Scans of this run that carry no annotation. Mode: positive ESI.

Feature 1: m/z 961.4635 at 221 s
mz,intensity
732.3503,24
633.2844,17
346.1291,10
329.1868,14
259.0973,16
244.0970,12
241.0860,19
230.1172,49
226.0857,14
217.0850,28
213.0903,11
199.0749,25
197.1315,14
189.0899,23
175.0740,10
171.0791,15
157.0632,25
147.0788,20
130.0520,11
129.0680,28
126.0571,18
111.0572,10
102.0566,64
86.0978,43
84.0457,42
72.0820,31
70.0663,100
60.0455,79

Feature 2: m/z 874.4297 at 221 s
mz,intensity
645.3190,33
627.3053,9
546.2499,23
433.1641,10
329.1875,13
304.1191,8
286.1072,17
259.0963,17
241.0858,14
230.1170,53
217.0851,12
215.1428,8
213.0907,8
199.0745,12
197.1315,7
189.0902,9
175.0737,13
157.0635,28
147.0789,17
133.0632,6
130.0521,12
129.0679,17
102.0566,89
86.0977,32
84.0457,54
72.0820,24
70.0663,100
60.0455,31

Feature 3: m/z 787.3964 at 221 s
mz,intensity
558.2854,35
540.2729,8
530.2891,10
459.2156,35
445.2012,7
431.2204,6
346.1294,23
329.1869,9
243.1368,5
230.1171,83
217.0853,64
215.1423,8
213.0901,9
199.0748,5
197.1315,9
189.0900,59
171.0792,18
154.0524,22
144.0679,6
133.0631,8
126.0571,26
102.0566,33
87.0566,5
86.0978,26
84.0457,20
72.0819,18
70.0663,100
60.0455,18

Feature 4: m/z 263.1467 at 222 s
mz,intensity
263.1458,16
215.1423,6
132.1040,5
120.0827,18
116.0725,16
104.0545,100
86.0979,8
74.0612,4
70.0663,5
61.0118,30
56.0506,56

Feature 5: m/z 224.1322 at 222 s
mz,intensity
224.1317,100
200.9753,4
165.0572,43
155.9774,4
121.0669,20
119.0510,8
113.9658,3
105.0464,5
103.0560,4
95.0507,5
93.0714,72
91.0556,20
79.0555,25
77.0397,3
60.0819,8
58.0663,17
53.0398,2

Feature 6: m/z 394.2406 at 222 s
mz,intensity
346.1306,5
281.1535,4
233.1684,4
230.1177,12
217.0856,9
213.1632,31
213.0908,6
189.0898,10
185.1680,47
171.0797,3
154.0527,3
133.0630,6
126.0571,5
120.0827,9
102.0565,5
86.0978,100
84.0457,7
72.0819,47
70.0663,47
69.0710,7
60.0455,3
55.0554,5

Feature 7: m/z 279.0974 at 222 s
mz,intensity
279.0970,100
243.7579,2
219.0604,29
204.0468,24
201.0496,23
173.0546,5
156.0140,13
149.0257,60
124.0889,23
121.0303,2
118.0752,2
117.0716,2
108.0463,13
105.0718,3
92.0510,12
91.0555,2
84.0820,5
65.0397,3
57.0710,2

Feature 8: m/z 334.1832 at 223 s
mz,intensity
334.1819,10
237.1278,5
221.0989,5
188.0732,10
185.1312,14
169.0997,27
166.0896,4
157.1359,24
150.0606,8
146.0630,4
141.1045,17
137.0985,3
133.0341,5
129.1040,4
120.0826,7
90.8682,3
86.0978,61
72.0822,3
70.0663,100
69.0709,4

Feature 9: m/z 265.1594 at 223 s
mz,intensity
265.1589,5
166.0889,11
120.0827,12
72.0819,100
55.0554,10

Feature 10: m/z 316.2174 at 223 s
mz,intensity
316.2164,55
128.1090,4
123.1187,20
115.0406,5
102.0930,100
95.0869,4
86.0975,3
84.0820,11
81.0711,15
62.0611,6

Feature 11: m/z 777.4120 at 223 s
mz,intensity
777.4110,5
658.3517,5
464.2044,9
446.1925,4
401.2433,4
377.1707,8
345.1491,4
314.2126,10
249.1129,6
231.1011,8
216.1015,15
213.0906,8
212.1061,4
201.1266,23
199.0753,6
181.0640,4
173.1312,48
128.1090,9
120.0676,12
105.0676,23
102.0565,8
101.0725,10
87.0567,7
86.0977,100
84.0457,25
74.0612,5
69.0712,6
60.0455,35

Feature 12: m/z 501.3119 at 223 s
mz,intensity
384.2299,25
356.2328,11
313.1934,38
288.1971,9
285.1960,24
285.1626,8
242.1539,19
214.1223,63
196.1478,8
189.1266,13
171.1158,11
169.1000,26
143.1200,44
143.0838,100
142.9465,6
136.0442,7
128.9125,6
118.0880,8
115.0885,54
86.0978,41
84.0820,7
84.0457,10
83.0616,8
72.0819,81
70.0664,19
52.0669,5

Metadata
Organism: Mus musculus
Instrument: Q Exactive
Dataset: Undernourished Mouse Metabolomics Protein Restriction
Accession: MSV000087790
